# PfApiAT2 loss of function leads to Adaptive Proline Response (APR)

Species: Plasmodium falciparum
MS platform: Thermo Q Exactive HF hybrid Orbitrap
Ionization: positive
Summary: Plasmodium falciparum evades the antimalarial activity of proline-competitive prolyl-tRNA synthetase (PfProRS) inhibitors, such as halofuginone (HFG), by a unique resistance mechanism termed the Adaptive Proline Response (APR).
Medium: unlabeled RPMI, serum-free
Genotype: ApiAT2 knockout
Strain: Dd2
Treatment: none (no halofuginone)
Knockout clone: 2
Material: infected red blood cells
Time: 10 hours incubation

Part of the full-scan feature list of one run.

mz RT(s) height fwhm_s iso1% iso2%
122.081 287 3.1e5 10 - -
284.352 287 3.1e5 1 - -
178.048 287 2.8e5 5 - -
102.128 287 2.7e6 3 - -
286.337 287 2.1e6 7 - -
200.201 287 8.8e5 9 - -
164.143 287 3.6e5 5 - -
239.106 287 2.7e5 6 - -
222.108 287 2.7e5 6 - -
137.045 288 8.3e5 1 - -
199.032 288 2.2e6 6 - -
214.079 288 3.0e5 74 - -
131.162 288 3.5e6 1 - -
214.081 288 2.6e5 4 - -
214.100 289 2.6e5 6 - -
130.164 289 2.7e5 5 - -
228.268 289 1.0e6 8 - -
134.040 289 4.1e5 5 - -
274.274 289 2.7e5 5 - -
259.282 289 1.4e6 7 8 -
239.149 289 7.2e5 11 - -
146.980 289 5.8e5 9 - -
367.237 289 3.7e5 2 - -
177.044 289 2.9e5 9 - -
144.982 290 1.2e6 10 - -
299.313 290 3.2e5 8 - -
122.060 290 3.3e5 5 - -
85.028 290 3.1e5 8 - -
136.112 290 2.9e5 3 - -
102.128 291 3.0e6 1 - -
138.049 291 1.4e6 1 - -
167.081 291 2.6e5 4 - -
230.140 291 2.0e6 11 - -
298.310 291 1.4e6 8 - -
164.056 291 1.1e6 7 - -
246.042 291 3.3e5 6 - -
144.138 291 3.1e5 10 - -
218.117 291 2.7e5 5 - -
713.065 291 2.6e5 6 - -
124.087 292 1.5e6 1 - -
198.097 292 4.9e5 8 - -
180.086 292 2.8e5 7 - -
102.128 292 3.0e6 1 - -
302.070 292 2.6e5 7 - -
130.159 292 1.2e6 4 - -
137.040 292 4.4e5 2 - -
300.325 292 2.9e5 9 - -
158.096 293 2.0e6 3 12 -
124.087 293 1.5e6 3 - -
100.112 293 4.4e5 7 - -
139.123 293 2.9e5 13 - -
102.128 293 3.8e6 4 - -
338.050 293 8.0e5 9 - -
83.060 293 6.6e5 9 7 -
336.052 293 3.9e5 9 - -
261.130 293 3.1e5 5 - -
139.050 293 2.9e5 7 - -
231.143 293 2.8e5 10 - -
203.052 293 2.6e5 6 - -
760.582 293 4.4e5 2 50 -
520.508 293 2.6e5 1 - -
138.042 294 1.5e6 2 - -
88.039 294 1.5e6 3 - -
239.106 294 1.2e6 2 13 -
122.097 294 1.1e6 6 8 -
116.071 294 5.6e5 3 - -
119.035 294 3.3e5 6 - -
110.035 294 2.8e5 4 - -
338.341 294 4.9e5 1 19 -
336.316 294 2.6e5 2 - -
124.087 295 1.5e6 6 - -
104.107 295 9.5e5 5 - -
165.113 295 8.8e5 8 - -
146.154 295 6.3e5 10 - -
159.027 295 4.2e5 4 - -
138.043 295 1.8e6 5 6 -
175.071 295 8.4e5 9 - -
189.087 295 3.4e5 7 - -
742.537 296 4.6e5 4 50 -
720.552 296 3.0e5 3 45 -
746.568 296 2.8e5 2 59 -
285.334 296 5.3e5 1 - -
147.076 296 4.1e5 11 - -
630.493 296 2.6e5 3 - -
339.289 296 2.0e6 3 23 3
772.518 296 5.3e5 3 - -
337.273 296 5.2e5 4 - -
313.273 296 4.5e5 4 - -
173.021 296 3.8e5 2 - -
653.491 296 3.3e5 2 - -
740.522 296 3.1e5 3 - -
341.304 296 2.9e5 4 - -
718.537 297 4.9e5 4 38 -
655.507 297 4.5e5 3 53 -
786.526 297 4.1e5 3 36 -
573.487 297 3.1e6 3 39 -
766.557 297 2.9e6 3 39 11
790.557 297 2.8e6 3 41 -
775.546 297 2.5e6 3 49 -
623.502 297 1.9e6 3 47 -
